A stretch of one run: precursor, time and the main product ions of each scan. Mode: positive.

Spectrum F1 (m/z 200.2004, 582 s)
# Major (40-100%)
200.199
# Minor (0-10%)
158.149

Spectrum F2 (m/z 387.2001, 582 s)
# Major (40-100%)
387.202
# Moderate (10-40%)
111.116 / 174.015 / 175.096 / 225.050 / 252.152 / 263.232 / 295.214 / 341.191 / 344.134 / 373.338 / 385.081 / 385.196 / 385.246
# Minor (0-10%)
371.235

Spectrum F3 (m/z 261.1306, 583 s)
# Major (40-100%)
261.131
# Moderate (10-40%)
259.178
# Minor (0-10%)
202.135 / 243.162

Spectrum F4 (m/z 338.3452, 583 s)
# Major (40-100%)
338.342
# Moderate (10-40%)
96.094 / 111.081 / 138.127 / 157.087 / 191.112 / 194.157 / 203.184 / 217.116 / 283.158 / 320.055 / 336.281
# Minor (0-10%)
336.250

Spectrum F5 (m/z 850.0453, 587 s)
# Major (40-100%)
808.000 / 850.044
# Moderate (10-40%)
809.001
# Minor (0-10%)
319.931 / 563.972 / 675.979 / 695.978

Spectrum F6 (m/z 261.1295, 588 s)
# Major (40-100%)
261.131
# Moderate (10-40%)
178.135 / 202.118 / 205.165
# Minor (0-10%)
167.075 / 185.125 / 233.223 / 256.912

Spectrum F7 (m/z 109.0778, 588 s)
# Major (40-100%)
109.076
# Moderate (10-40%)
98.953

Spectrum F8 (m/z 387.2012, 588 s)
# Major (40-100%)
387.199
# Moderate (10-40%)
279.219 / 291.204 / 385.259
# Minor (0-10%)
104.019 / 241.117 / 241.242 / 294.368 / 341.185 / 350.729 / 365.803 / 369.116 / 385.206

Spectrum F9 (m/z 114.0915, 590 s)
# Major (40-100%)
114.092
# Moderate (10-40%)
113.072 / 114.028
# Minor (0-10%)
114.060

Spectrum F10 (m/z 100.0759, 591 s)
# Major (40-100%)
100.077
# Moderate (10-40%)
99.054 / 99.953 / 100.054

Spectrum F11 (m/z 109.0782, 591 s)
# Major (40-100%)
109.077
# Moderate (10-40%)
80.939

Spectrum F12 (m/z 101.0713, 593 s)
# Major (40-100%)
101.071
# Moderate (10-40%)
100.056 / 100.076 / 100.948

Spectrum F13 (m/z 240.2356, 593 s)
# Major (40-100%)
240.231
# Moderate (10-40%)
239.066 / 239.142
# Minor (0-10%)
239.177

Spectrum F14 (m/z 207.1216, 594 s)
# Major (40-100%)
207.124
# Moderate (10-40%)
166.097
# Minor (0-10%)
189.086

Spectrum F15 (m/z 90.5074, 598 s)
# Major (40-100%)
87.004 / 88.004
# Moderate (10-40%)
77.999 / 78.998

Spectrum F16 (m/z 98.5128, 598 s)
# Major (40-100%)
83.994 / 87.007 / 90.949 / 92.947 / 96.007 / 96.928

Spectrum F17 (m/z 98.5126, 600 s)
# Major (40-100%)
87.005
# Moderate (10-40%)
89.965 / 96.013 / 97.012
# Minor (0-10%)
90.944 / 94.943

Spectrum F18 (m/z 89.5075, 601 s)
# Major (40-100%)
87.004
# Minor (0-10%)
77.999

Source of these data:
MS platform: maXis
Run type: blank
Study: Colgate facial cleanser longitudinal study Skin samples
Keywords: Facial cleanser, skin, temporal
